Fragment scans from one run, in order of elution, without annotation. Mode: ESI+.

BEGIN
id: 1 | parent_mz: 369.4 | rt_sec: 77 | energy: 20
"m/z (Th)","abundance"
"369.4","999"
"161.1","397"
"147.1","377"
"109.1","421"
"107.1","216"
"95.1","287"
END

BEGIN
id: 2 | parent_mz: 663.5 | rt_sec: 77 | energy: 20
"m/z (Th)","abundance"
"663.5","999"
"584.5","719"
END

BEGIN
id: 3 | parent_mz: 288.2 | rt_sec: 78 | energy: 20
"m/z (Th)","abundance"
"271.2","861"
"253.2","999"
END

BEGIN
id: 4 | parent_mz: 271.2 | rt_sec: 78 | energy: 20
"m/z (Th)","abundance"
"253.2","999"
END

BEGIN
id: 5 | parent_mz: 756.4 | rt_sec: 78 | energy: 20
"m/z (Th)","abundance"
"388.2","166"
"290.3","130"
"289.2","266"
"288.2","999"
"272.2","113"
"271.2","361"
END

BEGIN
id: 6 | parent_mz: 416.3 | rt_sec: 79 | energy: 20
"m/z (Th)","abundance"
"319.3","880"
"119.1","999"
END

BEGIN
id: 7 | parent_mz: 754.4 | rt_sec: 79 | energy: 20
"m/z (Th)","abundance"
"388.2","227"
"386.2","72"
"306.3","65"
"290.3","166"
"289.2","226"
"288.2","999"
"273.2","53"
"272.2","49"
"271.2","384"
END

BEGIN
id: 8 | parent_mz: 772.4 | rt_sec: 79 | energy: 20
"m/z (Th)","abundance"
"754.4","107"
"388.2","120"
"386.2","77"
"289.2","180"
"288.2","999"
"271.2","193"
END

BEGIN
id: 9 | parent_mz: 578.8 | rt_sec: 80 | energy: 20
"m/z (Th)","abundance"
"289.2","179"
"288.2","999"
"272.2","191"
"271.2","610"
END

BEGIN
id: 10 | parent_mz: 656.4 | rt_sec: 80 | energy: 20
"m/z (Th)","abundance"
"271.2","999"
END

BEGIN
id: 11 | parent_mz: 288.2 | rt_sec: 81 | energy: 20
"m/z (Th)","abundance"
"272.2","197"
"271.2","614"
"254.2","154"
"253.2","999"
"213.2","211"
"171.1","200"
"159.1","261"
END

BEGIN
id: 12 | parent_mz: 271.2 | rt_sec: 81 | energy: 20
"m/z (Th)","abundance"
"271.2","546"
"253.2","999"
"213.2","497"
"159.1","451"
END

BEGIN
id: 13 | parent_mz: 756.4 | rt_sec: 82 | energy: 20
"m/z (Th)","abundance"
"676.4","34"
"389.2","83"
"388.2","335"
"386.2","44"
"308.3","45"
"306.2","61"
"291.3","40"
"290.3","271"
"289.2","191"
"288.2","999"
"273.2","73"
"272.2","96"
"271.2","330"
"255.2","41"
END

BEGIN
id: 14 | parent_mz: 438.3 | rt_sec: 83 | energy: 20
"m/z (Th)","abundance"
"422.3","179"
"421.3","769"
"419.3","221"
"155.0","999"
"83.1","121"
END

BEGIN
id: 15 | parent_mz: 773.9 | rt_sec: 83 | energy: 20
"m/z (Th)","abundance"
"756.4","55"
"755.4","48"
"754.4","110"
"571.3","60"
"403.2","50"
"388.2","102"
"386.2","120"
"306.2","50"
"290.3","74"
"289.2","279"
"288.2","999"
"272.2","52"
"271.2","200"
END

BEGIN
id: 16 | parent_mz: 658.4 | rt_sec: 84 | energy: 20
"m/z (Th)","abundance"
"271.2","999"
END

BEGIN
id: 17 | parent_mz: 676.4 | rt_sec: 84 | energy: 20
"m/z (Th)","abundance"
"663.5","555"
"306.2","999"
END

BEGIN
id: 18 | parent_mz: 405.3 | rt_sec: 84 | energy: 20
"m/z (Th)","abundance"
"390.3","346"
"388.3","369"
"126.0","999"
END

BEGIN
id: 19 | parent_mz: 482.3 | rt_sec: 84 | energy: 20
"m/z (Th)","abundance"
"311.2","999"
"155.0","999"
END

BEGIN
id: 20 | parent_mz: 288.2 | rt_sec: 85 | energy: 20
"m/z (Th)","abundance"
"271.2","999"
"253.2","885"
"213.2","293"
"171.1","179"
"159.1","386"
"157.1","237"
"145.1","265"
"131.1","296"
END

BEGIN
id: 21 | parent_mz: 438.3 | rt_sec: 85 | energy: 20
"m/z (Th)","abundance"
"422.3","215"
"421.3","802"
"420.3","103"
"419.3","280"
"267.3","97"
"265.3","131"
"155.0","999"
"109.1","79"
"99.0","120"
"97.1","92"
"95.1","125"
"85.1","85"
"81.1","82"
"71.1","100"
END

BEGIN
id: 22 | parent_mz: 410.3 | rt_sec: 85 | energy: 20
"m/z (Th)","abundance"
"394.3","211"
"393.2","999"
"239.2","145"
"155.0","896"
"123.1","57"
"109.1","83"
"99.0","92"
"95.1","147"
"85.1","141"
"83.1","106"
"81.1","88"
"71.1","129"
"69.1","58"
END

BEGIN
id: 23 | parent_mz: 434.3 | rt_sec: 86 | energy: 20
"m/z (Th)","abundance"
"421.3","396"
"420.3","84"
"419.3","437"
"417.2","128"
"265.3","217"
"263.2","264"
"155.0","999"
"119.1","189"
"109.1","131"
"99.0","156"
"97.1","98"
"95.1","229"
"81.1","106"
"69.1","85"
END

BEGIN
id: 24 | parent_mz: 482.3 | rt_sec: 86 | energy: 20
"m/z (Th)","abundance"
"465.3","360"
"311.2","431"
"155.0","999"
END

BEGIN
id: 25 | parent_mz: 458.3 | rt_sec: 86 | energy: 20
"m/z (Th)","abundance"
"441.2","830"
"287.2","634"
"269.2","620"
"155.0","999"
END

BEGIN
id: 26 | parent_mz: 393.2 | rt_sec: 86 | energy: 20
"m/z (Th)","abundance"
"155.0","999"
END

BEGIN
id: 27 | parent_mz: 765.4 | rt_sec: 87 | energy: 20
"m/z (Th)","abundance"
"388.2","195"
"289.2","252"
"288.2","999"
"271.2","253"
END

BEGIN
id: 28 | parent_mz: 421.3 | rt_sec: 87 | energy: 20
"m/z (Th)","abundance"
"171.1","327"
"155.0","999"
END

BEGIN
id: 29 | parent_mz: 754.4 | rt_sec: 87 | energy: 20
"m/z (Th)","abundance"
"389.2","77"
"388.2","306"
"386.2","67"
"308.3","55"
"306.2","48"
"291.3","48"
"290.3","226"
"289.2","213"
"288.2","999"
"273.2","92"
"272.2","75"
"271.2","330"
END

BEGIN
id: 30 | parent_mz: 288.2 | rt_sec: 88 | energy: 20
"m/z (Th)","abundance"
"271.2","999"
"254.2","229"
"253.2","903"
"213.2","309"
"159.1","276"
"107.1","190"
END

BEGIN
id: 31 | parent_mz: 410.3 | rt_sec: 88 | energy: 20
"m/z (Th)","abundance"
"395.3","36"
"394.3","162"
"393.2","999"
"239.2","119"
"155.0","919"
"123.1","62"
"109.1","86"
"99.0","101"
"97.1","39"
"95.1","140"
"85.1","76"
"83.1","44"
"81.1","52"
"71.1","147"
END

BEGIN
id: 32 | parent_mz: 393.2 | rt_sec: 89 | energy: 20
"m/z (Th)","abundance"
"393.2","189"
"155.0","999"
"99.0","251"
END

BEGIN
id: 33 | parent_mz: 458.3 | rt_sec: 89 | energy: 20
"m/z (Th)","abundance"
"458.3","292"
"441.2","999"
"287.2","806"
"269.2","473"
"155.0","754"
"99.0","363"
"93.1","268"
END

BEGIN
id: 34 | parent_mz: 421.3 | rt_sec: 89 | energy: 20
"m/z (Th)","abundance"
"171.1","256"
"155.0","999"
"109.1","186"
"99.0","210"
END

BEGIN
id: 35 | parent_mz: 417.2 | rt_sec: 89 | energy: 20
"m/z (Th)","abundance"
"171.1","713"
"155.0","999"
END

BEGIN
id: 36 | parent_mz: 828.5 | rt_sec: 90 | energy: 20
"m/z (Th)","abundance"
"438.3","485"
"436.3","644"
"434.3","441"
"421.3","488"
"419.3","400"
"417.2","217"
"411.3","229"
"410.3","881"
"393.2","999"
END

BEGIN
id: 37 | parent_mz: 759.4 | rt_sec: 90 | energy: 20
"m/z (Th)","abundance"
"389.2","387"
"388.2","999"
"291.3","249"
"290.3","651"
"289.2","257"
"288.2","793"
"273.2","303"
"271.2","382"
END

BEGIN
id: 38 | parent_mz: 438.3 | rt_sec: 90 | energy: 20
"m/z (Th)","abundance"
"422.3","180"
"421.3","645"
"420.3","71"
"419.3","219"
"267.3","79"
"265.3","132"
"155.0","999"
"109.1","99"
"99.0","98"
"97.1","95"
"95.1","130"
"85.1","68"
"81.1","62"
"71.1","102"
END

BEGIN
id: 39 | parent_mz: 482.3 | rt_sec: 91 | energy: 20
"m/z (Th)","abundance"
"482.3","365"
"465.3","422"
"311.2","445"
"155.0","999"
"133.1","362"
"99.0","398"
"90.1","369"
"81.1","387"
END

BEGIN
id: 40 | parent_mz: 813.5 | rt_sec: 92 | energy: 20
"m/z (Th)","abundance"
"813.5","188"
"422.3","164"
"421.3","463"
"419.3","189"
"393.2","999"
"155.0","255"
END

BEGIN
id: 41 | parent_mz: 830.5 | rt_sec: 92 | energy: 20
"m/z (Th)","abundance"
"438.3","603"
"437.3","229"
"436.3","548"
"421.3","683"
"419.3","408"
"411.3","257"
"410.3","738"
"394.2","218"
"393.2","999"
END

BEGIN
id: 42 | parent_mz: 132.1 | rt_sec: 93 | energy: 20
"m/z (Th)","abundance"
"86.1","999"
END

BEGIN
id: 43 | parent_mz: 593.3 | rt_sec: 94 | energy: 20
"m/z (Th)","abundance"
"223.1","692"
"206.1","999"
END

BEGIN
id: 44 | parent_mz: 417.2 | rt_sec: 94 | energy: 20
"m/z (Th)","abundance"
"171.1","889"
"155.0","999"
"119.1","536"
END

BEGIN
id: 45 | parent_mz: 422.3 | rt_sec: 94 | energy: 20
"m/z (Th)","abundance"
"171.1","201"
"155.0","999"
"99.0","267"
END

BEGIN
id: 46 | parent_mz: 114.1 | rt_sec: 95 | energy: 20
"m/z (Th)","abundance"
"114.1","999"
"70.1","884"
END

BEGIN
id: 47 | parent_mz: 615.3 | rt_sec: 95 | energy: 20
"m/z (Th)","abundance"
"411.3","187"
"410.3","999"
"394.3","225"
"393.2","780"
END

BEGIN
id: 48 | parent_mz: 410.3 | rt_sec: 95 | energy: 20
"m/z (Th)","abundance"
"394.2","164"
"393.2","999"
"239.2","136"
"155.0","939"
"123.1","41"
"109.1","90"
"99.0","112"
"97.1","50"
"95.1","136"
"85.1","124"
"83.1","82"
"81.1","61"
"71.1","152"
"69.1","54"
END

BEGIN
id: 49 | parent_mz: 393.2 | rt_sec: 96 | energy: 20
"m/z (Th)","abundance"
"379.3","229"
"155.0","999"
"99.0","305"
"71.1","184"
END

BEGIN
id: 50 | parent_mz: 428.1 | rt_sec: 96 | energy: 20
"m/z (Th)","abundance"
"224.1","45"
"223.1","532"
"208.1","40"
"207.1","73"
"206.1","999"
END

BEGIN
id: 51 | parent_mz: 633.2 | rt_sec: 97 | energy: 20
"m/z (Th)","abundance"
"429.1","29"
"428.1","143"
"412.1","31"
"411.1","104"
"225.1","42"
"224.1","90"
"223.1","999"
"207.1","44"
"206.1","509"
END

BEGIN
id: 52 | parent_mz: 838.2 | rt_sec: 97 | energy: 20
"m/z (Th)","abundance"
"634.2","46"
"633.2","171"
"616.1","35"
"430.1","88"
"429.1","152"
"428.1","753"
"411.1","191"
"225.1","43"
"224.1","77"
"223.1","999"
"206.1","168"
END

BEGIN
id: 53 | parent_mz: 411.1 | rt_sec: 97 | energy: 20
"m/z (Th)","abundance"
"395.3","47"
"394.3","212"
"393.2","999"
"240.2","45"
"239.2","155"
"155.0","969"
"109.1","93"
"99.0","81"
"97.1","54"
"95.1","165"
"85.1","114"
"83.1","53"
"81.1","76"
"71.1","134"
END

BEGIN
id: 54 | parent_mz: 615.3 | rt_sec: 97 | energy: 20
"m/z (Th)","abundance"
"411.3","229"
"410.3","999"
"394.3","210"
"393.2","693"
END

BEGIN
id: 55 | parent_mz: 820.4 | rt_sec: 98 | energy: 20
"m/z (Th)","abundance"
"615.3","98"
"411.3","228"
"410.3","999"
"393.2","118"
"223.1","251"
END

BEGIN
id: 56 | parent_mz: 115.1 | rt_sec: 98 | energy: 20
"m/z (Th)","abundance"
"114.1","999"
END

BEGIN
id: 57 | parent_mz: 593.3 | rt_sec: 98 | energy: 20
"m/z (Th)","abundance"
"223.1","626"
"206.1","999"
END

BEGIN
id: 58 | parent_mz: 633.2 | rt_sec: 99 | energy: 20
"m/z (Th)","abundance"
"429.1","29"
"428.1","136"
"411.1","86"
"225.1","36"
"224.1","88"
"223.1","999"
"207.1","49"
"206.1","496"
END

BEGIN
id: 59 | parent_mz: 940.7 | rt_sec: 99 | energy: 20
"m/z (Th)","abundance"
"634.2","328"
"633.2","835"
"430.1","253"
"429.1","247"
"428.1","999"
"411.1","177"
"223.1","928"
"206.1","306"
END

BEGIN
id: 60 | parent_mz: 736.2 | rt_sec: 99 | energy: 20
"m/z (Th)","abundance"
"223.1","999"
END

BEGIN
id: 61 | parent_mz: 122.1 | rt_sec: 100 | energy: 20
"m/z (Th)","abundance"
"122.1","999"
END

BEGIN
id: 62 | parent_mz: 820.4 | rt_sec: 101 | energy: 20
"m/z (Th)","abundance"
"411.3","243"
"410.3","999"
"223.1","448"
END

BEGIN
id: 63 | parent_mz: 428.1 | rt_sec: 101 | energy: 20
"m/z (Th)","abundance"
"224.1","41"
"223.1","525"
"208.1","51"
"207.1","73"
"206.1","999"
END

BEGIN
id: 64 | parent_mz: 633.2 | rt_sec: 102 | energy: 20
"m/z (Th)","abundance"
"429.1","34"
"428.1","124"
"411.1","109"
"225.1","40"
"224.1","98"
"223.1","999"
"208.1","26"
"207.1","36"
"206.1","525"
END

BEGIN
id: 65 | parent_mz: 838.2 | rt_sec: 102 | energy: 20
"m/z (Th)","abundance"
"635.2","28"
"634.2","63"
"633.2","155"
"616.1","36"
"430.1","102"
"429.1","120"
"428.1","908"
"413.1","27"
"412.1","36"
"411.1","148"
"225.1","40"
"224.1","92"
"223.1","999"
"206.1","185"
END

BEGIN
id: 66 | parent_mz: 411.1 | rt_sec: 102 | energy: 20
"m/z (Th)","abundance"
"394.3","178"
"393.2","987"
"239.2","178"
"155.0","999"
"109.1","76"
"99.0","124"
"95.1","122"
"85.1","99"
"71.1","158"
END

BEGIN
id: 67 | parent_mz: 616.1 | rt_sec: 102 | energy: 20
"m/z (Th)","abundance"
"410.3","999"
"393.2","695"
END

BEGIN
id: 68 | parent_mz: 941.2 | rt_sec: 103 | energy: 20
"m/z (Th)","abundance"
"838.2","114"
"635.2","106"
"634.2","171"
"633.2","400"
"429.1","156"
"428.1","999"
"411.1","190"
"223.1","719"
"206.1","242"
END

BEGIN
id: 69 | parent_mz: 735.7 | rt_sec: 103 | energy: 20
"m/z (Th)","abundance"
"223.1","999"
END

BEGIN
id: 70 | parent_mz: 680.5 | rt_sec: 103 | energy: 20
"m/z (Th)","abundance"
"665.5","102"
"664.5","518"
"663.5","999"
"607.4","198"
END

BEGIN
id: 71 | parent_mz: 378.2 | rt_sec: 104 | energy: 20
"m/z (Th)","abundance"
"279.2","999"
"137.1","323"
"95.1","302"
"81.1","320"
END

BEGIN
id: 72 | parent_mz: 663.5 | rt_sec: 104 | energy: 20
"m/z (Th)","abundance"
"663.5","999"
"607.4","412"
END

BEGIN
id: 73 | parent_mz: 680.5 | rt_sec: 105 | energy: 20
"m/z (Th)","abundance"
"665.5","96"
"664.5","431"
"663.5","999"
"608.4","59"
"607.4","162"
"551.3","33"
END

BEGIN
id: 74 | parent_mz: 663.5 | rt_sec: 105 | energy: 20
"m/z (Th)","abundance"
"663.5","999"
"608.4","236"
"607.4","420"
"551.3","185"
END

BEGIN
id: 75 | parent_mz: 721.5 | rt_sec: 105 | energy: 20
"m/z (Th)","abundance"
"721.5","717"
"664.5","414"
"663.5","999"
END

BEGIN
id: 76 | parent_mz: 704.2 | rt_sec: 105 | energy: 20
"m/z (Th)","abundance"
"702.2","244"
"446.1","320"
"445.1","446"
"430.1","205"
"429.1","237"
"373.1","220"
"372.1","462"
"371.1","999"
"355.1","378"
"297.1","276"
"223.1","350"
END

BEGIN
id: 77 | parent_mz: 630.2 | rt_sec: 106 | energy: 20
"m/z (Th)","abundance"
"445.1","40"
"428.1","168"
"411.1","122"
"373.1","53"
"372.1","69"
"371.1","152"
"357.1","26"
"356.1","42"
"355.1","79"
"297.1","34"
"224.1","54"
"223.1","999"
"207.1","48"
"206.1","549"
END

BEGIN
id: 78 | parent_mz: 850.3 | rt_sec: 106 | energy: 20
"m/z (Th)","abundance"
"850.3","408"
"446.1","264"
"445.1","510"
"429.1","160"
"373.1","212"
"372.1","379"
"371.1","999"
"355.1","288"
"297.1","184"
"223.1","233"
END

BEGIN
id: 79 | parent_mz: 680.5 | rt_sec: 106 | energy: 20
"m/z (Th)","abundance"
"680.5","23"
"665.5","119"
"664.5","498"
"663.5","999"
"608.4","80"
"607.4","194"
"551.3","42"
END

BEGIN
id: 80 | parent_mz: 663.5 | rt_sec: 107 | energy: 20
"m/z (Th)","abundance"
"663.5","999"
"609.4","52"
"608.4","191"
"607.4","492"
"552.3","65"
"551.3","158"
"495.3","60"
"369.4","157"
END

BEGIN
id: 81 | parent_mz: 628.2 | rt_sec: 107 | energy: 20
"m/z (Th)","abundance"
"628.2","75"
"447.1","61"
"446.1","96"
"445.1","252"
"429.1","101"
"373.1","172"
"372.1","343"
"371.1","999"
"356.1","183"
"355.1","510"
"299.1","96"
"297.1","139"
"223.1","282"
"206.1","109"
END

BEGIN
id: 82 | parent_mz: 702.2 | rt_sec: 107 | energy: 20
"m/z (Th)","abundance"
"702.2","275"
"447.1","109"
"446.1","170"
"445.1","395"
"430.1","100"
"429.1","251"
"373.1","169"
"372.1","294"
"371.1","999"
"357.1","94"
"356.1","160"
"355.1","400"
"297.1","213"
"223.1","193"
END

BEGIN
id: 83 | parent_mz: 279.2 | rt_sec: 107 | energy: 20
"m/z (Th)","abundance"
"279.2","394"
"95.1","854"
"81.1","999"
"67.1","491"
END

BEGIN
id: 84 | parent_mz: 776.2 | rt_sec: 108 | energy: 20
"m/z (Th)","abundance"
"776.6","145"
"776.2","317"
"503.1","119"
"447.1","131"
"446.1","150"
"445.1","338"
"429.1","230"
"373.1","135"
"372.1","362"
"371.1","999"
"355.1","341"
"297.1","174"
"223.1","202"
"114.1","148"
END

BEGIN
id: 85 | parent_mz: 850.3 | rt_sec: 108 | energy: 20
"m/z (Th)","abundance"
"850.6","215"
"850.3","428"
"503.1","107"
"447.1","160"
"446.1","224"
"445.1","409"
"429.1","223"
"373.1","171"
"372.1","365"
"371.1","999"
"356.1","142"
"355.1","403"
"297.1","90"
"223.1","157"
END

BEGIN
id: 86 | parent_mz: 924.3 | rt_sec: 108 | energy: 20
"m/z (Th)","abundance"
"924.3","371"
"922.7","120"
"447.1","120"
"446.1","259"
"445.1","568"
"430.1","117"
"429.1","282"
"373.1","220"
"372.1","382"
"371.1","999"
"356.1","89"
"355.1","233"
"297.1","148"
"223.1","98"
END

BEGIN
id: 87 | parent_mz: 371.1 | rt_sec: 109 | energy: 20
"m/z (Th)","abundance"
"355.1","999"
"73.1","796"
END

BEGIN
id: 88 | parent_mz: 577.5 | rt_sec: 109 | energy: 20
"m/z (Th)","abundance"
"577.5","469"
"575.5","321"
"571.9","255"
"562.5","233"
"561.5","552"
"560.5","391"
"559.5","999"
"557.5","254"
"280.2","207"
"279.2","865"
"145.1","233"
"133.1","223"
"103.1","218"
"89.1","204"
END

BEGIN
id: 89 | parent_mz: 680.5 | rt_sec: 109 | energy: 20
"m/z (Th)","abundance"
"680.5","26"
"665.5","122"
"664.5","531"
"663.5","999"
"608.4","88"
"607.4","223"
"551.3","41"
END

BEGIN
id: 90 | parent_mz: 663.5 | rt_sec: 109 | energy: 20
"m/z (Th)","abundance"
"663.5","999"
"661.5","80"
"661.0","102"
"660.5","56"
"609.4","47"
"608.4","190"
"607.4","372"
"552.3","73"
"551.3","192"
"495.3","41"
"159.1","42"
"145.1","44"
"101.1","44"
"89.1","79"
END

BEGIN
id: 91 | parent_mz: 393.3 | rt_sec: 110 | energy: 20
"m/z (Th)","abundance"
"393.3","21"
"378.3","27"
"377.3","250"
"376.3","999"
END

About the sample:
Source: Homo sapiens
MS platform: Bruker Impact II QqTOF
Run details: material: serum; method: HILIC; SeQuant ZIC-pHILIC Column; Bruker Impact II QqTOF; clinical group: compensated NAFLD-related cirrhosis; chromatography: HILIC; SeQuant ZIC-pHILIC Column
Project: Cirrhosis-related metabolomics study
